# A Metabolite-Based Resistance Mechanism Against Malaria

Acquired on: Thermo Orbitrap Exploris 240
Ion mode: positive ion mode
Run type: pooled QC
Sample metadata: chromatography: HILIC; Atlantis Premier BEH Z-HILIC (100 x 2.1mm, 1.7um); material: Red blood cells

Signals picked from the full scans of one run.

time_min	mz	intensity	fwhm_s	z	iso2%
0.70	721.5052	1.1e5	4	-	-
0.70	707.4897	9.7e4	4	-	-
0.72	680.4787	4.3e5	7	1	-
0.72	554.1747	2.8e5	5	1	-
0.72	663.4520	2.3e5	7	1	-
0.72	628.1933	2.2e5	5	-	-
0.72	702.2121	1.4e5	4	-	-
0.72	750.4052	1.1e5	5	1	-
0.72	371.1004	8.4e4	4	-	-
0.73	403.2319	5.2e5	5	1	-
0.73	448.2896	5.0e5	5	-	-
0.73	659.4800	2.3e5	6	2	-
0.73	637.4668	2.2e5	6	2	-
0.73	425.2139	2.1e5	4	-	-
0.73	615.4538	2.1e5	6	2	-
0.73	593.4409	1.9e5	5	2	-
0.73	530.3466	1.7e5	4	-	-
0.73	557.4120	1.7e5	5	2	-
0.73	579.4252	1.7e5	6	2	-
0.73	601.4383	1.6e5	6	2	-
0.73	623.4514	1.5e5	7	2	-
0.73	571.4276	1.5e5	8	2	-
0.73	524.3601	1.4e5	6	2	-
0.73	406.2792	1.2e5	4	-	-
0.73	513.3862	1.1e5	5	-	-
0.73	549.4149	1.1e5	5	2	-
0.73	689.4906	9.0e4	4	2	-
0.75	380.3363	5.9e5	6	1	-
0.75	319.2837	4.9e5	6	-	-
0.75	364.3415	4.6e5	5	1	-
0.75	424.3625	4.1e5	6	1	-
0.75	378.2115	3.7e5	5	-	-
0.75	512.4144	3.3e5	6	1	-
0.75	556.4406	3.2e5	5	1	-
0.75	355.2812	2.9e5	6	-	-
0.75	377.3254	2.9e5	5	1	-
0.75	400.3050	2.5e5	5	-	-
0.75	422.3832	2.3e5	5	-	-
0.75	408.3675	2.3e5	6	1	-
0.75	480.3338	2.3e5	5	-	-
0.75	488.3571	1.8e5	6	1	-
0.75	325.2003	1.8e5	6	-	-
0.75	576.4093	1.8e5	5	-	-
0.75	406.2427	1.7e5	5	-	-
0.75	526.4303	1.6e5	9	-	-
0.75	502.3472	1.6e5	6	2	-
0.75	502.3153	1.6e5	5	-	-
0.75	356.2788	1.6e5	6	-	-
0.75	703.5059	1.6e5	6	2	-
0.75	535.3991	1.6e5	6	2	-
0.75	620.4352	1.5e5	5	-	-
0.75	358.2945	1.5e5	6	-	-
0.75	645.4646	1.5e5	6	2	-
0.75	570.4563	1.5e5	9	-	-
0.75	364.3051	1.4e5	6	-	-
0.75	614.4823	1.3e5	6	-	-
0.75	688.5189	1.3e5	6	-	-
0.75	568.3861	1.2e5	5	2	-
0.75	725.5189	1.2e5	6	2	-
0.75	747.5324	1.2e5	5	1	-
0.75	546.3732	1.2e5	6	2	-
0.75	681.4939	1.1e5	7	2	-
0.75	711.5035	1.1e5	4	-	-
0.75	667.4776	1.1e5	6	2	-
0.75	267.1714	1.0e5	5	-	-
0.75	527.4018	9.8e4	6	-	-
0.75	306.2997	9.7e4	5	-	-
0.75	320.2060	8.3e4	13	-	-
0.75	491.3733	8.2e4	5	-	-
0.75	732.5455	7.9e4	4	-	-
0.75	433.1986	7.8e4	5	-	-
0.75	370.2583	7.2e4	10	-	-
0.75	770.0457	6.9e4	5	-	-
0.77	292.1750	4.0e5	5	-	-
0.77	438.3780	3.4e5	7	1	-
0.77	485.2684	3.3e5	6	-	-
0.77	337.2342	3.2e5	5	-	-
0.77	308.2790	3.1e5	5	-	-
0.77	371.2549	2.9e5	6	-	-
0.77	468.3884	2.9e5	6	1	-
0.77	457.2373	2.8e5	5	-	-
0.77	600.4667	2.3e5	6	1	-
0.77	348.3102	1.9e5	6	-	-
0.77	532.3834	1.9e5	5	-	-
0.77	404.3360	1.9e5	5	-	-
0.77	291.2524	1.8e5	4	-	-
0.77	322.2946	1.8e5	5	-	-
0.77	366.3205	1.7e5	5	-	-
0.77	364.1959	1.6e5	5	-	-
0.77	295.1171	1.5e5	5	-	-
0.77	305.2680	1.5e5	5	-	-
0.77	352.3051	1.5e5	5	-	-
0.77	376.2855	1.3e5	4	-	-
0.77	558.4200	1.2e5	5	-	-
0.77	363.3099	1.2e5	6	-	-
0.77	644.4927	1.2e5	6	-	-
0.77	404.3170	1.1e5	5	-	-
0.77	484.3470	1.1e5	6	-	-
0.77	420.3311	1.0e5	9	-	-
0.77	327.0074	1.0e5	7	-	-
0.77	305.2105	9.0e4	5	-	-
0.77	121.1009	8.0e4	4	-	-
0.77	418.2428	7.6e4	6	-	-
0.77	392.3364	7.3e4	6	-	-
0.77	296.2578	7.3e4	10	-	-
0.77	658.5089	7.2e4	4	-	-
0.77	392.2271	7.2e4	4	-	-
0.77	300.2526	7.0e4	6	-	-
0.77	766.5289	6.8e4	4	-	-
0.78	488.2996	5.9e5	6	1	-
0.78	209.1896	5.7e5	5	-	-
0.78	277.2004	4.4e5	5	-	-
0.78	135.1166	3.7e5	5	-	-
0.78	368.2635	3.4e5	6	-	-
0.78	353.2082	3.2e5	5	1	-
0.78	171.1376	3.1e5	5	-	-
0.78	500.3783	3.0e5	6	-	-
0.78	119.0833	2.9e5	6	-	-
0.78	441.2069	2.9e5	6	-	-
0.78	119.0852	2.4e5	6	-	-
0.78	330.2633	2.1e5	7	-	-
0.78	397.2000	1.8e5	5	-	-
0.78	322.2581	1.8e5	6	-	-
0.78	283.1899	1.8e5	6	-	-
0.78	276.1436	1.7e5	6	-	-
0.78	359.1594	1.6e5	6	-	-
0.78	302.2320	1.6e5	6	-	-
0.78	426.3054	1.5e5	5	-	-
0.78	135.0801	1.4e5	5	-	-
0.78	499.2599	1.4e5	6	-	-
0.78	479.1626	1.3e5	4	-	-
0.78	313.2368	1.3e5	6	-	-
0.78	846.4399	1.3e5	4	-	-
0.78	135.0778	1.2e5	5	-	-
0.78	295.1898	1.2e5	6	-	-
0.78	295.2260	1.2e5	6	-	-
0.78	354.2631	1.1e5	5	-	-
0.78	446.2527	1.1e5	5	-	-
0.78	279.1950	1.1e5	6	-	-
0.78	281.2105	1.1e5	5	-	-
0.78	309.2053	1.1e5	6	-	-
0.78	514.3148	1.1e5	5	-	-
0.78	241.1794	1.0e5	5	-	-
0.78	293.1741	1.0e5	6	-	-
0.78	253.2158	1.0e5	4	-	-
0.78	239.2001	9.9e4	4	-	-
0.78	269.1743	9.9e4	5	-	-
0.78	322.1853	9.8e4	6	-	-
0.78	279.1588	9.8e4	6	-	-
0.78	298.2735	9.5e4	13	-	-
0.78	307.2262	9.1e4	6	-	-
0.78	263.1638	8.7e4	6	-	-
0.78	237.1845	8.4e4	5	-	-
0.78	293.2106	8.1e4	5	-	-
0.78	452.3210	8.0e4	10	-	-
0.78	390.2115	7.9e4	8	-	-
0.78	485.2442	7.9e4	7	-	-
0.78	291.1949	7.9e4	6	-	-
0.78	255.1950	7.8e4	8	-	-
0.78	303.2524	7.7e4	4	-	-
0.78	661.1553	7.7e4	4	-	-
0.78	342.2631	7.6e4	5	-	-
0.78	334.1854	6.8e4	5	-	-
0.78	398.2894	6.8e4	7	-	-
0.80	293.1954	6.1e5	5	-	-
0.80	442.3366	6.0e5	6	1	29
0.80	310.2219	4.8e5	5	-	-
0.80	404.2060	4.5e5	6	-	-
0.80	269.1280	4.2e5	5	1	-
0.80	254.1019	3.6e5	6	-	-
0.80	387.1795	2.5e5	5	-	-
0.80	338.2531	2.4e5	6	-	-
0.80	625.1772	2.3e5	7	1	76
0.80	331.1283	2.1e5	6	-	-
0.80	253.1794	1.9e5	5	-	-
0.80	267.1950	1.9e5	6	-	-
0.80	276.2164	1.8e5	4	-	-
0.80	271.1072	1.7e5	3	-	-
0.80	242.2110	1.7e5	4	-	-
0.80	256.2267	1.6e5	5	-	-
0.80	547.2178	1.5e5	7	-	-
0.80	233.1743	1.5e5	4	-	-
0.80	251.1639	1.5e5	7	-	-
0.80	195.1375	1.4e5	6	-	-
0.80	382.2791	1.4e5	6	-	-
0.80	285.2055	1.3e5	5	-	-
0.80	354.2479	1.3e5	4	-	-
0.80	209.1532	1.3e5	5	-	-
0.80	308.2063	1.3e5	6	-	-
0.80	265.1794	1.3e5	5	-	-
0.80	277.1793	1.1e5	6	-	-
0.80	629.1732	1.1e5	7	-	-
0.80	249.1482	1.0e5	5	-	-
0.80	267.1587	9.9e4	6	-	-
0.80	288.2528	9.9e4	8	-	-
0.80	314.2320	9.7e4	5	-	-
0.80	311.2208	9.5e4	6	-	-
0.80	300.2163	9.5e4	6	-	-
0.80	269.2106	9.4e4	7	-	-
0.80	286.2008	9.2e4	6	-	-
0.80	213.1481	9.2e4	6	-	-
0.80	278.1593	9.1e4	5	-	-
0.80	255.1587	8.9e4	7	-	-
0.80	258.2060	8.6e4	5	-	-
0.80	221.1532	7.8e4	4	-	-
0.80	158.1536	7.7e4	10	-	-
0.80	386.2528	7.4e4	4	-	-
0.80	172.1692	7.3e4	6	-	-
0.80	308.2427	7.3e4	5	-	-
0.80	316.2478	7.2e4	5	-	-
0.80	235.1325	7.0e4	5	-	-
0.81	99.0995	4.4e5	8	-	-
0.81	235.1536	3.1e5	4	-	-
0.81	367.2683	2.3e5	5	-	-
0.81	392.2174	2.1e5	5	-	-
0.81	324.2375	2.1e5	5	-	-
0.81	101.0594	2.0e5	5	-	-
0.81	279.1798	1.9e5	4	-	-
0.81	181.1220	1.8e5	5	-	-
0.81	255.1124	1.8e5	8	-	-
0.81	296.2062	1.7e5	8	-	-
0.81	239.1638	1.6e5	6	-	-
0.81	211.1689	1.6e5	5	-	-
0.81	237.1481	1.6e5	6	-	-
0.81	344.2425	1.5e5	6	-	-
0.81	480.2120	1.4e5	6	-	-
0.81	179.1063	1.4e5	5	-	-
0.81	225.1481	1.4e5	6	-	-
0.81	193.1583	1.3e5	5	-	-
0.81	281.1743	1.3e5	6	-	-
0.81	280.2115	1.2e5	7	-	-
0.81	193.1219	1.1e5	5	-	-
0.81	328.2477	9.5e4	7	-	-
0.81	274.1646	8.9e4	7	-	-
0.81	330.2270	8.6e4	6	-	-
0.81	389.1701	8.3e4	8	-	-
0.81	273.2532	8.3e4	5	-	-
0.81	183.1012	7.5e4	7	-	-
0.81	328.2113	7.3e4	6	-	-
0.81	235.1688	7.0e4	6	-	-
0.81	247.1324	6.8e4	4	-	-
0.83	80.0493	6.0e5	10	-	-
0.83	375.1543	4.2e5	9	1	-
0.83	184.0965	3.6e5	4	-	-
0.83	244.1539	2.6e5	4	-	-
0.83	152.0703	2.3e5	4	-	-
0.83	227.1274	2.3e5	5	-	-
0.83	182.1536	2.1e5	3	-	-
0.83	665.2440	2.0e5	6	-	-
0.83	197.1533	1.9e5	5	-	-
0.83	167.1063	1.4e5	5	-	-
0.83	205.1219	1.3e5	4	-	-
0.83	266.1958	1.3e5	4	-	-
0.83	223.1325	1.2e5	6	-	-
0.83	272.1851	1.2e5	5	-	-
0.83	165.0907	1.0e5	4	-	-
0.83	209.1168	1.0e5	7	-	-
0.83	370.2793	9.9e4	7	-	-
0.83	175.1478	8.4e4	4	-	-
0.83	253.1430	8.2e4	6	-	-
0.84	226.1798	5.8e5	5	-	-
0.84	345.1439	5.4e5	6	1	-
0.84	207.1587	4.2e5	4	-	-
0.84	249.1693	2.9e5	4	-	-
0.84	272.1125	2.9e5	6	-	-
0.84	354.2844	2.8e5	5	-	-
0.84	191.1063	2.5e5	5	-	-
0.84	82.0649	2.3e5	8	-	-
0.84	194.0808	2.3e5	7	-	-
0.84	200.1642	2.2e5	6	-	-
0.84	231.1587	2.0e5	3	-	-
0.84	331.2086	1.4e5	4	-	-
0.84	479.2043	1.3e5	7	-	-
0.84	116.1067	1.3e5	14	-	-
0.84	211.1325	1.2e5	7	-	-
0.84	443.2321	1.1e5	7	-	-
0.84	256.2995	1.0e5	5	-	-
0.84	115.0751	9.9e4	7	-	-
0.84	288.1801	9.6e4	10	-	-
0.84	478.1963	9.6e4	7	-	-
0.84	481.2163	8.1e4	7	-	-
0.86	296.2426	5.3e5	4	-	-
0.86	377.1700	3.4e5	6	-	-
0.86	273.1667	3.1e5	3	-	-
0.86	299.1385	2.2e5	9	-	-
0.86	216.1954	1.9e5	4	-	-
0.86	183.1376	1.3e5	5	-	-
0.86	599.2489	1.2e5	5	-	-
0.86	195.1012	9.9e4	6	-	-
0.86	356.2637	9.2e4	6	-	-
0.86	471.1752	8.5e4	4	-	-
0.86	180.1015	7.2e4	10	-	-
0.87	317.1126	5.4e5	5	-	-
0.87	172.1329	5.3e5	6	-	-
0.87	295.2110	3.6e5	4	-	-
0.87	242.1019	2.7e5	6	-	-
0.87	331.1647	2.5e5	5	-	-
0.87	177.0907	2.3e5	6	-	-
0.87	228.2681	2.1e5	6	-	-
0.87	191.1274	2.1e5	3	-	-
0.87	316.1174	2.0e5	4	-	-
0.87	312.2375	1.7e5	5	-	-
0.87	186.1484	1.5e5	6	-	-
0.87	285.1228	1.3e5	4	-	-
0.87	230.1747	1.3e5	5	-	-
0.87	540.2330	1.2e5	6	-	-
0.87	524.2016	1.1e5	6	-	-
0.87	155.1063	9.9e4	7	-	-
0.87	624.1695	9.2e4	9	-	-
0.87	496.2070	8.8e4	6	-	-
0.87	281.1590	8.2e4	4	-	-
0.87	422.2280	7.7e4	4	-	-
0.87	236.1852	7.4e4	4	-	-
0.87	631.2753	7.4e4	6	-	-
0.87	340.2323	7.2e4	8	-	-
0.87	313.1179	7.2e4	4	-	-
0.87	325.2479	7.1e4	5	-	-
0.87	395.1808	6.8e4	6	-	-
0.89	298.1855	6.3e5	6	-	-
0.89	393.1650	5.8e5	6	1	-
0.89	223.1536	5.4e5	6	-	-
0.89	193.1067	4.6e5	4	-	-
0.89	422.3257	3.7e5	5	-	-
0.89	450.3569	2.8e5	5	1	-
0.89	378.2017	2.7e5	5	-	-
0.89	448.3413	2.5e5	5	-	-
0.89	210.1333	2.4e5	6	-	-
0.89	210.1121	2.3e5	10	-	-
0.89	198.1484	2.1e5	6	-	-
0.89	528.2331	1.9e5	5	-	-
0.89	342.2117	1.8e5	7	-	-
0.89	268.2114	1.8e5	7	-	-
0.89	355.1258	1.6e5	5	-	-
0.89	421.1598	1.5e5	4	-	-
0.89	216.1590	1.5e5	4	-	-
0.89	252.1802	1.1e5	7	-	-
0.89	228.1226	1.0e5	6	-	-
0.89	504.3193	1.0e5	4	-	-
0.89	371.0997	9.6e4	5	-	-
0.89	181.0856	9.5e4	5	-	-
0.89	318.1905	8.1e4	11	-	-
0.89	647.2700	8.0e4	6	-	-
0.89	452.3726	7.7e4	4	-	-
0.89	217.1430	7.3e4	4	-	-
0.89	416.2668	7.1e4	4	-	-
0.90	179.1275	4.3e5	4	-	-
0.90	412.3413	4.0e5	5	-	-
0.90	268.1751	3.2e5	4	-	-
0.90	300.2892	2.8e5	5	-	-
0.90	633.2542	2.7e5	5	1	-
0.90	244.1175	2.3e5	5	-	-
0.90	87.0438	2.3e5	5	-	-
0.90	240.1438	2.3e5	3	-	-
0.90	401.2613	2.3e5	6	-	-
0.90	358.2430	2.2e5	4	-	-
0.90	312.2011	1.7e5	5	-	-
0.90	342.2479	1.4e5	5	-	-
0.90	494.1913	1.4e5	7	-	-
0.90	407.1806	1.2e5	9	-	-
0.90	489.3135	1.1e5	7	-	-
0.90	173.1168	1.1e5	4	-	-
0.90	494.4040	1.0e5	4	-	-
0.90	265.1641	9.4e4	6	-	-
0.90	365.1701	7.4e4	4	-	-
0.92	270.1907	6.1e5	3	-	-
0.92	326.2167	5.5e5	4	-	-
0.92	214.2525	5.1e5	6	-	-
0.92	226.1070	4.8e5	4	-	-
0.92	215.1250	3.0e5	6	-	-
0.92	696.4362	2.4e5	4	-	-
0.92	450.3781	2.3e5	6	-	-
0.92	379.2481	2.3e5	5	-	-
0.92	423.2742	2.0e5	4	2	-
0.92	445.2873	1.4e5	4	-	-
0.92	154.0860	1.4e5	7	-	-
0.92	298.2218	1.3e5	4	-	-
0.92	117.0907	1.3e5	5	-	-
0.92	467.3002	1.1e5	4	-	-
0.92	232.1180	8.0e4	6	-	-
0.92	332.1692	7.7e4	5	-	-
0.92	184.1328	7.0e4	7	-	-
0.94	200.2369	5.9e5	4	-	-
0.94	290.2685	5.7e5	3	-	-
0.94	287.0803	5.2e5	4	-	-
0.94	652.4100	4.5e5	5	-	-
0.94	650.4378	4.3e5	5	1	-
0.94	402.2327	4.3e5	3	-	-
0.94	391.1492	4.3e5	4	-	-
0.94	666.4329	4.2e5	3	1	-
0.94	238.1646	4.0e5	4	-	-
0.94	363.1545	3.8e5	6	-	-
0.94	440.3363	3.8e5	4	-	-
0.94	212.1641	3.4e5	5	-	-
0.94	703.5735	3.4e5	5	1	-
0.94	253.1642	3.3e5	4	-	-
0.94	606.3686	2.8e5	5	2	-
0.94	622.4067	2.6e5	3	-	-
0.94	267.1798	2.5e5	3	-	-
0.94	544.2282	2.3e5	3	-	-
0.94	214.1070	2.3e5	5	-	-
